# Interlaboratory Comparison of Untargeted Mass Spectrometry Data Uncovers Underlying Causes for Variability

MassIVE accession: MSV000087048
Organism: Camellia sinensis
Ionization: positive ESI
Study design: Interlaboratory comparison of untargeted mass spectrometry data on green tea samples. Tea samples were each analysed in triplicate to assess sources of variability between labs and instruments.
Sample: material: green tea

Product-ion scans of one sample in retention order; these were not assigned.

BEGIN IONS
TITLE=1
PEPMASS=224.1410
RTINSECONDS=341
79.055 125
93.070 326
100.113 155
101.951 130
121.066 280
143.120 62
165.055 999
166.059 118
END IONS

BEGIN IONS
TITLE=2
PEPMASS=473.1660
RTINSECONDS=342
149.025 81
193.050 72
341.066 199
385.093 389
386.095 107
429.119 999
430.122 223
431.123 42
END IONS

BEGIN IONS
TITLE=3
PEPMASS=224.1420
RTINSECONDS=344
79.054 42
93.071 286
100.114 96
101.951 69
121.066 280
122.069 40
143.118 53
165.055 999
166.059 57
END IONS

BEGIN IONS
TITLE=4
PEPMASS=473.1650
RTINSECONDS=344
88.077 58
149.022 43
194.059 49
228.091 45
275.165 58
301.122 45
341.063 68
342.075 64
351.136 50
385.091 531
386.088 44
386.106 69
429.117 999
430.124 171
439.329 48
455.316 71
455.350 56
END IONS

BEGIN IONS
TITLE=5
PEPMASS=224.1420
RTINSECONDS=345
58.065 48
79.055 76
93.071 278
100.112 113
101.951 109
121.066 269
165.056 999
166.059 91
END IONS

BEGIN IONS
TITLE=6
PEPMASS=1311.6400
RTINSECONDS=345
259.080 102
295.105 226
339.090 236
419.329 346
437.338 288
455.349 145
455.365 103
467.136 133
477.326 117
479.351 277
489.367 129
497.365 221
511.360 329
529.369 255
579.402 199
601.394 144
655.171 999
656.153 146
657.183 127
691.396 122
705.414 184
953.348 101
END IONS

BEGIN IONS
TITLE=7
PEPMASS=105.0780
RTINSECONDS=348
65.036 89
65.042 113
66.034 64
77.039 770
79.024 48
79.055 999
88.077 73
103.054 482
END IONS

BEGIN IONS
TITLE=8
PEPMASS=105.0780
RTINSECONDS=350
63.010 217
77.039 133
77.045 86
78.045 85
79.054 999
103.053 356
END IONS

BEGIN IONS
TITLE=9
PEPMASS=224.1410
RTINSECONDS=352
79.055 98
93.071 307
100.113 54
101.951 116
119.053 44
121.066 282
165.056 999
166.059 119
END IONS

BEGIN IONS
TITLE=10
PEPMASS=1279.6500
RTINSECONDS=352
131.048 225
163.059 442
279.099 377
309.117 498
339.093 357
389.317 427
407.331 997
419.329 999
421.346 265
425.339 357
437.344 837
438.348 270
439.351 313
449.341 440
467.353 407
479.351 268
497.358 573
498.369 304
515.380 243
537.362 235
567.380 318
585.395 549
END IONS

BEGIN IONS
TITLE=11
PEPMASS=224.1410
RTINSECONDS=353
58.064 45
79.055 91
93.071 380
100.111 98
101.952 159
121.065 402
165.055 999
166.062 119
END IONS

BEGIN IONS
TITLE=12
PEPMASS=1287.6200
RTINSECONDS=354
163.060 127
189.173 124
191.163 130
245.156 127
279.106 135
401.314 204
417.306 195
419.328 245
435.323 214
453.331 132
535.385 127
554.393 218
567.322 176
571.402 121
579.402 172
609.169 169
625.160 999
627.174 134
657.419 177
685.422 119
1133.521 123
1281.601 140
END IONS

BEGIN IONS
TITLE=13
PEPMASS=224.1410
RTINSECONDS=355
79.054 82
93.071 346
100.114 61
101.950 75
119.049 42
121.066 279
165.056 999
166.059 118
END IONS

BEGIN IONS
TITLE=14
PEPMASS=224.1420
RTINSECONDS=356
79.054 95
93.070 290
100.113 42
101.949 100
121.065 277
165.056 999
166.058 82
END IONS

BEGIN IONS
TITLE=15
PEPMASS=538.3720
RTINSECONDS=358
104.109 223
117.072 66
131.050 145
184.071 225
184.080 164
257.238 51
275.205 58
377.682 55
388.289 96
394.179 62
418.321 65
419.320 62
439.349 67
454.204 52
494.069 65
499.180 52
503.066 57
520.341 999
521.328 220
521.353 74
522.356 113
523.183 51
END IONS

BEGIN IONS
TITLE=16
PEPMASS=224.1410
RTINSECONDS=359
79.054 86
93.070 268
100.113 66
101.951 135
119.050 53
121.065 332
165.055 999
166.058 69
END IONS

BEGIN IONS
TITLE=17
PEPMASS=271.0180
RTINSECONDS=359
72.045 999
73.048 48
165.979 83
225.946 134
END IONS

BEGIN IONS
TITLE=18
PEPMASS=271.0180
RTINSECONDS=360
72.045 999
73.048 46
165.978 77
225.945 154
END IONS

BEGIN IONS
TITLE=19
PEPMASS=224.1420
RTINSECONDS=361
79.054 53
93.070 300
100.113 99
101.950 120
121.066 203
165.056 999
165.978 497
166.059 113
166.980 61
167.975 41
END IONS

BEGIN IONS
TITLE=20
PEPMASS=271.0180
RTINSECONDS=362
72.045 999
165.979 71
225.945 147
END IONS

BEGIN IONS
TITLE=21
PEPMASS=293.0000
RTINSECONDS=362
69.069 95
83.085 110
99.082 104
119.050 153
125.022 106
125.093 136
127.012 171
135.119 109
141.067 104
141.129 102
142.077 460
147.042 157
157.102 999
158.101 218
185.028 96
187.026 122
211.154 98
218.085 122
256.262 167
275.196 123
275.209 167
276.210 114
END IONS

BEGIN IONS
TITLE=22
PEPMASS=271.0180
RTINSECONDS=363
72.045 999
73.048 45
165.979 77
225.944 127
END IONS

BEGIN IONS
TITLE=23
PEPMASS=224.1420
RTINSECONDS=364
79.055 49
93.071 314
100.114 55
101.951 82
119.050 59
121.065 226
165.056 999
166.061 74
END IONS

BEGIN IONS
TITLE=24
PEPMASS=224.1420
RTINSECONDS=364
79.054 130
93.070 307
101.952 87
121.065 291
165.055 999
166.058 101
END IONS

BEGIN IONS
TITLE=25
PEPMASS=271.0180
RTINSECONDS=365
72.045 999
165.978 116
225.945 155
END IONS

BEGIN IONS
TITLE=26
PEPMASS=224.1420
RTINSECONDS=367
79.055 61
91.053 45
93.070 279
100.112 48
101.949 97
121.066 230
165.056 999
166.058 116
END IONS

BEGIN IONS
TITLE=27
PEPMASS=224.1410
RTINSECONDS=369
58.066 42
60.080 46
79.055 61
93.071 375
94.073 41
100.113 60
101.951 138
119.051 62
121.066 314
165.056 999
166.059 118
182.961 45
END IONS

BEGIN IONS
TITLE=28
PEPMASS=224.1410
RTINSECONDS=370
79.055 74
93.070 313
101.951 84
119.049 51
121.066 291
165.056 999
166.059 111
END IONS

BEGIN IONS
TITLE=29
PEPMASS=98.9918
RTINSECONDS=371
61.009 72
80.975 710
98.992 999
END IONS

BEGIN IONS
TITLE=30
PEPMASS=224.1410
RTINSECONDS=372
79.055 86
91.055 41
93.071 310
100.114 68
101.950 79
121.065 365
165.056 999
166.058 109
END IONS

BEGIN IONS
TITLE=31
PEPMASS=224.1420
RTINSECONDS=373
93.070 298
100.113 41
101.951 64
119.050 72
121.066 231
165.056 999
166.060 88
END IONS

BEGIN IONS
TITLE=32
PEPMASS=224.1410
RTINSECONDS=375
79.055 80
91.054 40
93.070 331
100.114 73
101.951 94
119.046 47
121.066 277
165.055 999
166.060 83
END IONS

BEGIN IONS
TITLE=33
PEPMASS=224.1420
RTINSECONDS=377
58.066 49
79.054 78
93.070 283
101.951 94
121.066 260
122.070 61
165.056 999
166.059 107
END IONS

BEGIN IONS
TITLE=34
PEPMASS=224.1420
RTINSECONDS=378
58.064 66
79.056 72
93.071 333
100.114 53
101.950 98
121.066 274
122.070 42
165.056 999
166.058 111
END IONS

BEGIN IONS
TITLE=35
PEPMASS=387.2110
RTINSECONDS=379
105.072 58
175.017 141
231.080 66
275.068 78
331.132 999
332.134 180
END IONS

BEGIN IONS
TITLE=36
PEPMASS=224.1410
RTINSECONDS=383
79.054 119
93.071 345
100.112 46
101.952 136
119.049 52
121.065 299
165.056 999
166.058 113
END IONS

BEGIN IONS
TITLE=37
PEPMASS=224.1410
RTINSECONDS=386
79.054 85
93.070 274
101.951 100
119.049 54
121.065 263
122.073 45
165.055 999
166.058 91
186.183 60
END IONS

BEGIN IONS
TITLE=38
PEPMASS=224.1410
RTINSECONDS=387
79.053 57
93.071 246
101.952 84
121.065 253
165.055 999
166.060 100
END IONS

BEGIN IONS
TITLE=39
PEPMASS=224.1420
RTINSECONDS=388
79.054 74
93.071 273
101.950 85
119.050 55
121.065 306
165.055 999
166.058 104
END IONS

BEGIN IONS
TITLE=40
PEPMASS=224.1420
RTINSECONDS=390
79.055 57
93.071 309
101.951 102
121.066 278
165.056 999
166.058 136
END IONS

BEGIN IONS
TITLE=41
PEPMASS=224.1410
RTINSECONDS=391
79.054 48
93.070 292
101.951 107
119.051 49
121.066 241
165.056 999
166.060 96
END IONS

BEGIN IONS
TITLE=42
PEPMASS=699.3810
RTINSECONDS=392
131.050 440
184.077 442
191.183 251
553.388 283
659.138 999
673.141 539
END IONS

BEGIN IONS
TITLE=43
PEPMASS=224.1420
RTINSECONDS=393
79.055 117
93.070 271
101.950 100
119.049 47
121.066 247
165.056 999
166.057 82
END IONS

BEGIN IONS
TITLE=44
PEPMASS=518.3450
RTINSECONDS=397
104.107 642
105.111 44
184.074 999
185.076 72
500.315 286
501.316 80
END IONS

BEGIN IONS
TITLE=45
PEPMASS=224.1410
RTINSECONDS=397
79.056 52
93.071 315
101.951 111
121.066 315
122.069 44
165.055 999
166.058 138
167.063 48
END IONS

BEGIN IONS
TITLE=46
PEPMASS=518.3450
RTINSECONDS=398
104.108 716
184.074 999
185.076 60
500.315 270
501.318 108
END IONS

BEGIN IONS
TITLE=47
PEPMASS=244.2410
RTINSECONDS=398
62.060 842
71.085 102
83.085 46
85.103 81
95.085 210
109.102 180
124.088 113
136.933 61
183.177 163
226.217 370
227.201 999
228.203 215
END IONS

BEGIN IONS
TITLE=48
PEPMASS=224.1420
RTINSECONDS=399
79.055 64
93.071 348
101.949 81
119.049 41
121.066 287
165.055 999
166.058 110
END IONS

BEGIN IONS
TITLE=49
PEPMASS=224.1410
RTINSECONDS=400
79.055 77
93.071 262
101.951 78
119.051 48
121.065 257
165.055 999
166.057 71
END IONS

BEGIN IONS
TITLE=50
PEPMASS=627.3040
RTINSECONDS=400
131.048 685
203.084 378
229.169 466
332.887 999
333.886 430
367.281 398
383.081 359
416.668 587
420.143 372
455.040 424
455.420 502
489.047 368
505.167 352
516.360 359
531.302 822
547.156 522
556.178 359
567.259 365
608.882 437
611.300 375
612.432 391
613.367 385
END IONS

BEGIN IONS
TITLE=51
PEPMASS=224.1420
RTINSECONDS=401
58.065 47
79.055 102
93.070 245
100.113 51
101.950 102
121.066 361
165.055 999
166.059 93
END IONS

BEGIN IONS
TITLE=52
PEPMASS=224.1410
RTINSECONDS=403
79.054 60
93.070 334
101.951 76
121.065 276
165.056 999
166.059 79
END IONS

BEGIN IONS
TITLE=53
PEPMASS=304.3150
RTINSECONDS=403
91.054 495
92.058 72
139.042 115
212.237 999
213.242 210
264.833 45
END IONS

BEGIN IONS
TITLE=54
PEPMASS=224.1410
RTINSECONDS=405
79.055 84
91.055 42
93.071 327
101.951 93
121.066 278
165.055 999
166.058 111
END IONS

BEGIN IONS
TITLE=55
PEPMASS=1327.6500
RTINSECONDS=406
131.044 104
159.029 91
248.104 202
263.096 96
321.080 102
407.334 112
455.349 118
547.343 98
614.930 116
625.149 999
626.141 104
626.173 370
757.358 139
982.996 105
1035.936 95
1136.391 107
1211.562 114
1231.469 105
1237.573 155
1271.844 243
1278.590 104
1325.650 166
END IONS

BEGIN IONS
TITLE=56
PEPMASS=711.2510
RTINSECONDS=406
131.051 999
138.816 386
184.072 378
530.245 380
625.161 418
659.132 331
END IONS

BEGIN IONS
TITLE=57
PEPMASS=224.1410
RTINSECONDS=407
79.056 41
93.070 348
101.950 96
121.065 287
122.069 54
165.055 999
166.059 119
END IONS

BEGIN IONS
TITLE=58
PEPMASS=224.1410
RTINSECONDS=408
79.054 49
93.071 368
100.111 46
101.949 110
121.065 347
165.055 999
166.057 85
179.130 42
END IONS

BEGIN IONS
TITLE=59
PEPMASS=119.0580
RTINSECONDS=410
58.065 135
59.074 270
70.014 65
77.039 555
82.054 44
91.056 999
91.110 85
92.057 230
END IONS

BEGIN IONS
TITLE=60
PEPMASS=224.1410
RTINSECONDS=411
79.055 55
93.071 256
100.112 44
101.951 76
121.066 318
165.055 999
166.058 129
END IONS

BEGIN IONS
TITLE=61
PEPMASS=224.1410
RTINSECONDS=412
79.054 77
93.070 407
101.951 85
121.065 320
165.056 999
166.058 97
END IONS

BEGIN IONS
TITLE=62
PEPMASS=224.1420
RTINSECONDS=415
79.054 65
93.070 249
100.113 58
101.950 75
121.066 227
165.056 999
166.060 100
END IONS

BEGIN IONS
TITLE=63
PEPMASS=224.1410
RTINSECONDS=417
60.081 41
79.055 124
91.054 47
93.070 401
100.112 51
101.951 92
119.049 42
121.066 333
165.056 999
166.059 114
207.033 129
208.033 46
END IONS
